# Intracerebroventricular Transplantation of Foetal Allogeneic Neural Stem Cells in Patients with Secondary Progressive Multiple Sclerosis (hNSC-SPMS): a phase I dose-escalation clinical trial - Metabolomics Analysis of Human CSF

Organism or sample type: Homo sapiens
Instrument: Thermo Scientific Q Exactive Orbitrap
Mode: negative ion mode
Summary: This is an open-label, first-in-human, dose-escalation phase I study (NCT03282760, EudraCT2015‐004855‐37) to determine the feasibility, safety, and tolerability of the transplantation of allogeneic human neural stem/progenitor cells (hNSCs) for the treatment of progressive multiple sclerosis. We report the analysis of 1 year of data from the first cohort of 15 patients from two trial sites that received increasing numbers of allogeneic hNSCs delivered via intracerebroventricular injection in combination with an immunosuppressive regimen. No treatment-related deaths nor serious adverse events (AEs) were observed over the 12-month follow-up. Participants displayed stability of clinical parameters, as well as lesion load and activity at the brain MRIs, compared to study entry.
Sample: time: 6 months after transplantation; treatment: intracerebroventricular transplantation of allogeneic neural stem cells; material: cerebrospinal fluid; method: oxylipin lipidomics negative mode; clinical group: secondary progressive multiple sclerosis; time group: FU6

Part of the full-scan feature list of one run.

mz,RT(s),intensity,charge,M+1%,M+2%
505.1251,268,4.4e4,-,-,-
311.7403,268,4.1e4,-,-,-
388.2837,268,3.1e5,-,-,-
491.0002,268,3.0e5,-,-,-
453.0369,268,2.9e5,1,18,-
232.9244,268,2.9e5,-,-,-
226.9864,268,2.8e5,-,-,-
477.0930,268,2.7e5,1,36,-
347.0114,268,2.4e5,-,-,-
208.9752,268,2.3e5,-,-,-
452.0723,268,2.1e5,1,31,-
434.1312,268,2.1e5,-,-,-
350.9705,268,2.0e5,1,33,-
761.1504,268,1.8e5,-,-,-
539.0941,268,1.7e5,-,-,-
305.9637,268,1.7e5,-,-,-
417.0708,268,1.6e5,-,-,-
527.0198,268,1.6e5,1,42,-
347.1504,268,1.5e5,-,-,-
301.0057,268,1.4e5,-,-,-
433.0127,268,1.4e5,-,-,-
540.0940,268,1.3e5,-,-,-
491.0901,268,1.0e5,-,-,-
466.0927,268,1.0e5,-,-,-
669.2472,268,9.5e4,-,-,-
469.0431,268,9.3e4,-,-,-
525.0402,268,9.1e4,-,-,-
287.0444,268,8.9e4,-,-,-
266.9631,268,8.4e4,-,-,-
505.0514,268,8.1e4,-,-,-
388.8599,268,7.6e4,-,-,-
641.1078,268,7.4e4,-,-,-
302.9851,268,7.2e4,-,-,-
474.0935,268,6.7e4,-,-,-
489.1096,268,6.7e4,-,-,-
443.0123,268,6.4e4,-,-,-
102.9554,268,6.0e4,-,-,-
565.0181,268,5.7e4,-,-,-
507.1040,268,5.5e4,-,-,-
102.7794,268,4.1e4,-,-,-
204.9398,268,3.2e4,-,-,-
127.0369,268,3.0e4,-,-,-
501.0511,269,1.3e5,-,-,-
390.2655,269,8.4e4,-,-,-
483.0588,269,7.5e4,-,-,-
667.0473,269,6.1e4,-,-,-
131.0338,269,4.6e4,-,-,-
185.0421,269,3.0e4,-,-,-
369.1270,269,1.1e5,-,-,-
380.1592,269,9.8e4,-,-,-
569.0667,269,6.7e4,-,-,-
183.0110,269,6.4e4,-,-,-
526.0404,269,5.8e4,-,-,-
519.1400,269,5.0e4,-,-,-
503.0488,269,4.8e4,-,-,-
467.0888,269,4.5e4,-,-,-
138.0548,269,4.0e4,-,-,-
166.0864,269,4.0e4,-,-,-
159.9779,269,3.9e4,-,-,-
134.0461,269,3.6e4,-,-,-
114.9328,269,3.4e4,-,-,-
320.0337,269,3.3e4,-,-,-
105.0444,269,2.7e4,-,-,-
180.9722,269,1.1e5,-,-,-
447.1440,269,6.7e4,-,-,-
617.3578,269,6.4e4,-,-,-
432.0335,269,5.2e4,-,-,-
434.0111,269,4.0e4,-,-,-
248.0799,269,3.3e4,-,-,-
269.1508,270,3.4e4,-,-,-
117.0180,270,2.8e4,-,-,-
523.0617,270,1.2e5,1,50,-
187.0969,270,4.9e4,-,-,-
112.0391,270,2.6e4,-,-,-
207.0873,270,2.5e4,-,-,-
473.1093,270,2.1e4,-,-,-
529.3053,270,1.7e5,1,33,-
573.3311,270,1.0e5,1,38,-
171.1018,270,7.6e4,-,-,-
451.0229,270,7.4e4,1,42,-
729.4799,270,5.5e4,-,-,-
257.2121,270,2.2e4,-,-,-
584.1390,270,2.0e4,-,-,-
465.2143,271,8.6e4,-,-,-
313.2385,271,7.4e4,-,-,-
409.2727,271,5.9e4,-,-,-
121.0395,271,4.2e4,-,-,-
372.0655,271,3.8e4,-,-,-
118.9256,271,2.6e4,-,-,-
160.9727,271,2.2e4,-,-,-
433.0303,271,2.0e4,-,-,-
485.2789,271,3.1e5,1,27,-
447.0643,271,2.7e5,1,34,-
313.0430,271,5.0e4,-,-,-
463.0774,271,4.7e4,-,-,-
465.1109,271,4.5e4,-,-,-
411.1577,271,3.9e4,-,-,-
153.0660,271,2.4e4,-,-,-
333.1375,271,2.0e4,-,-,-
489.2138,271,1.1e5,1,22,-
409.0218,271,1.0e5,1,26,46
120.0555,271,5.1e4,-,-,-
423.0445,271,5.0e4,-,-,-
509.2400,271,4.5e4,-,-,-
553.2667,271,3.2e4,-,-,-
171.0191,271,2.4e4,-,-,-
229.1442,271,2.4e4,-,-,-
298.2468,271,2.4e4,-,-,-
358.0146,271,2.3e4,-,-,-
283.2281,271,2.3e4,-,-,-
242.9433,271,2.2e4,-,-,-
182.0815,272,2.3e4,-,-,-
103.0387,272,1.1e5,-,-,-
162.0188,272,2.4e4,-,-,-
499.0721,272,4.4e4,-,-,-
327.0943,272,3.6e4,-,-,-
167.0816,272,2.5e4,-,-,-
341.2697,273,6.2e4,-,-,-
345.1320,273,5.3e4,-,-,-
204.9399,273,2.5e4,-,-,-
222.6792,273,2.4e4,-,-,-
321.2106,273,2.3e4,-,-,-
134.8935,273,2.0e4,-,-,-
525.0404,273,3.7e4,-,-,-
385.2598,273,2.8e4,-,-,-
289.9370,273,2.7e4,-,-,-
789.4227,273,2.4e4,1,54,-
571.1117,273,2.2e4,-,-,-
159.8929,274,3.9e4,-,-,-
173.1174,274,3.4e4,-,-,-
485.0201,274,2.8e4,-,-,-
407.2571,274,1.3e5,1,24,29
179.0556,274,2.8e4,-,-,-
405.0349,274,2.7e4,-,-,-
169.0973,274,2.5e4,-,-,-
409.2728,275,8.1e4,1,25,31
226.0065,275,3.1e4,-,-,-
173.0810,275,3.0e4,-,-,-
303.9888,275,2.6e4,-,-,-
305.1760,276,1.9e5,1,21,-
503.2864,276,3.0e4,-,-,-
574.0912,276,6.5e4,-,-,-
307.0473,276,3.6e4,-,-,-
249.9781,276,2.7e4,-,-,-
291.0162,276,2.6e4,-,-,-
218.9820,277,3.9e4,-,-,-
295.2282,277,2.8e4,-,-,-
233.0281,277,2.8e4,-,-,-
300.0435,277,1.4e5,-,-,-
243.1964,277,1.1e5,1,11,-
433.0120,277,9.3e4,1,33,19
588.3311,277,8.6e4,1,36,-
316.0570,277,8.0e4,-,-,-
425.0713,277,6.6e4,1,33,-
524.2783,277,6.2e4,-,-,-
317.0542,277,4.9e4,-,-,-
301.0409,277,4.6e4,-,-,-
424.0745,277,4.2e4,-,-,-
337.1847,277,3.9e4,-,-,-
365.0346,277,3.0e4,-,-,-
199.1697,277,2.6e4,-,-,-
164.8947,277,2.2e4,-,-,-
373.0630,277,2.1e4,-,-,-
479.0176,277,5.3e4,1,37,-
165.2616,277,4.4e4,-,-,-
297.5825,277,3.5e4,-,-,-
223.3757,277,3.3e4,-,-,-
192.9282,277,2.3e4,-,-,-
164.8206,278,2.9e4,-,-,-
222.6828,278,2.2e4,-,-,-
159.0085,278,2.2e4,-,-,-
635.0373,278,3.1e5,1,49,67
645.0661,278,2.4e5,1,55,36
667.0485,278,1.1e5,1,57,42
418.9587,278,1.0e5,1,39,-
759.0439,278,7.2e4,1,56,43
689.0928,278,6.5e4,1,48,49
576.9974,278,4.5e4,1,34,-
581.0498,278,3.4e4,1,52,-
662.0561,278,3.1e4,1,52,-
713.0527,278,3.0e4,1,65,-
479.3015,278,2.5e4,-,-,-
463.2340,279,5.5e4,-,-,-
683.0933,279,3.0e4,-,-,-
569.0676,279,2.0e4,-,-,-
205.1592,279,5.5e4,-,-,-
282.9952,280,1.4e5,-,-,-
564.3312,280,7.8e4,1,33,-
335.1901,280,7.1e4,-,-,-
403.0922,280,5.4e4,-,-,-
391.1774,280,4.9e4,-,-,-
499.0722,280,4.6e4,1,29,-
449.0978,280,3.1e4,-,-,-
149.0957,280,2.5e4,-,-,-
436.2555,280,2.3e4,-,-,-
284.9920,280,2.1e4,-,-,-
583.1197,280,2.6e5,1,53,36
241.0389,280,1.9e5,-,-,-
573.0908,280,1.5e5,-,-,-
575.0884,280,9.0e4,1,52,21
